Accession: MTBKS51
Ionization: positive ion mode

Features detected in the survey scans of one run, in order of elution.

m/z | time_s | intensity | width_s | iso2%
665.621 | 1054 | 8.8e1 | 4 | -
704.678 | 1054 | 8.3e1 | 4 | -
322.291 | 1054 | 4.9e1 | 4 | -
406.325 | 1054 | 4.8e1 | 4 | -
678.649 | 1055 | 1.2e2 | 7 | -
613.506 | 1055 | 1.1e2 | 9 | -
682.596 | 1055 | 1.0e2 | 5 | -
726.617 | 1055 | 7.7e1 | 7 | -
460.363 | 1055 | 7.6e1 | 5 | -
391.276 | 1055 | 7.0e1 | 5 | -
777.558 | 1055 | 6.4e1 | 7 | -
542.546 | 1055 | 5.1e1 | 3 | -
384.347 | 1055 | 4.1e1 | 12 | -
607.577 | 1055 | 1.3e2 | 4 | -
488.397 | 1055 | 1.0e2 | 8 | -
453.402 | 1055 | 1.0e2 | 8 | -
486.389 | 1055 | 9.3e1 | 13 | -
437.370 | 1055 | 8.5e1 | 10 | -
659.495 | 1055 | 6.7e1 | 4 | -
719.680 | 1055 | 4.5e1 | 5 | -
610.164 | 1055 | 4.4e1 | 5 | -
182.190 | 1055 | 3.9e1 | 3 | -
599.503 | 1056 | 1.1e2 | 3 | -
611.600 | 1056 | 8.9e1 | 8 | -
720.700 | 1056 | 7.0e1 | 13 | -
744.552 | 1056 | 5.8e1 | 3 | -
145.987 | 1056 | 5.6e1 | 8 | -
427.389 | 1056 | 4.9e1 | 10 | -
758.689 | 1056 | 4.4e1 | 3 | -
482.816 | 1056 | 4.1e1 | 5 | -
487.360 | 1056 | 1.3e2 | 5 | -
675.498 | 1056 | 7.8e1 | 8 | -
782.659 | 1056 | 5.2e1 | 4 | -
229.135 | 1056 | 5.2e1 | 10 | -
355.278 | 1056 | 4.4e1 | 4 | -
525.384 | 1056 | 3.9e1 | 3 | -
415.290 | 1057 | 1.1e2 | 24 | -
781.167 | 1057 | 1.0e2 | 3 | -
569.446 | 1057 | 9.2e1 | 7 | -
790.218 | 1057 | 6.9e1 | 5 | -
638.526 | 1057 | 6.8e1 | 9 | -
215.124 | 1057 | 6.2e1 | 19 | -
217.103 | 1057 | 1.3e2 | 15 | -
313.229 | 1057 | 1.1e2 | 20 | -
643.548 | 1057 | 9.9e1 | 6 | -
692.667 | 1057 | 9.5e1 | 3 | -
547.367 | 1057 | 8.4e1 | 4 | -
371.272 | 1057 | 8.3e1 | 7 | -
454.426 | 1057 | 8.1e1 | 5 | -
791.217 | 1057 | 7.9e1 | 6 | -
706.688 | 1057 | 7.8e1 | 5 | -
471.348 | 1057 | 6.2e1 | 6 | -
229.141 | 1057 | 5.3e1 | 7 | -
331.200 | 1057 | 3.7e1 | 5 | -
529.410 | 1058 | 1.4e2 | 3 | -
569.560 | 1058 | 6.9e1 | 4 | -
503.327 | 1058 | 5.0e1 | 4 | -
556.563 | 1058 | 4.7e1 | 16 | -
856.668 | 1058 | 4.2e1 | 3 | -
458.349 | 1058 | 4.2e1 | 5 | -
273.162 | 1058 | 1.3e2 | 30 | -
429.302 | 1058 | 1.2e2 | 5 | -
459.333 | 1058 | 1.2e2 | 16 | -
215.121 | 1058 | 6.3e1 | 6 | -
717.527 | 1058 | 6.0e1 | 5 | -
505.303 | 1058 | 4.3e1 | 4 | -
621.590 | 1059 | 1.2e2 | 4 | -
462.385 | 1059 | 1.0e2 | 15 | -
577.387 | 1059 | 9.8e1 | 3 | -
411.353 | 1059 | 8.4e1 | 4 | -
619.427 | 1059 | 7.5e1 | 9 | -
435.354 | 1059 | 6.5e1 | 4 | -
358.256 | 1059 | 5.1e1 | 13 | -
585.476 | 1059 | 1.4e2 | 12 | -
544.461 | 1059 | 1.3e2 | 4 | -
659.548 | 1059 | 1.3e2 | 4 | -
504.438 | 1059 | 1.2e2 | 5 | -
626.542 | 1059 | 1.2e2 | 4 | -
527.419 | 1059 | 9.7e1 | 4 | -
395.324 | 1059 | 6.7e1 | 3 | -
444.335 | 1059 | 6.2e1 | 7 | -
383.326 | 1059 | 6.1e1 | 4 | -
457.336 | 1059 | 5.5e1 | 6 | -
679.428 | 1059 | 4.0e1 | 4 | -
473.354 | 1060 | 1.3e2 | 8 | -
443.325 | 1060 | 1.3e2 | 39 | -
690.645 | 1060 | 1.2e2 | 12 | -
429.308 | 1060 | 1.1e2 | 13 | -
652.643 | 1060 | 1.0e2 | 4 | -
540.422 | 1060 | 9.7e1 | 6 | -
666.658 | 1060 | 9.5e1 | 4 | -
649.605 | 1060 | 9.5e1 | 4 | -
689.514 | 1060 | 8.3e1 | 6 | -
663.456 | 1060 | 8.1e1 | 11 | -
469.435 | 1060 | 7.8e1 | 7 | -
702.668 | 1060 | 7.2e1 | 4 | -
391.285 | 1060 | 6.8e1 | 4 | -
742.576 | 1060 | 5.9e1 | 5 | -
432.340 | 1060 | 5.5e1 | 5 | -
840.636 | 1060 | 4.8e1 | 3 | -
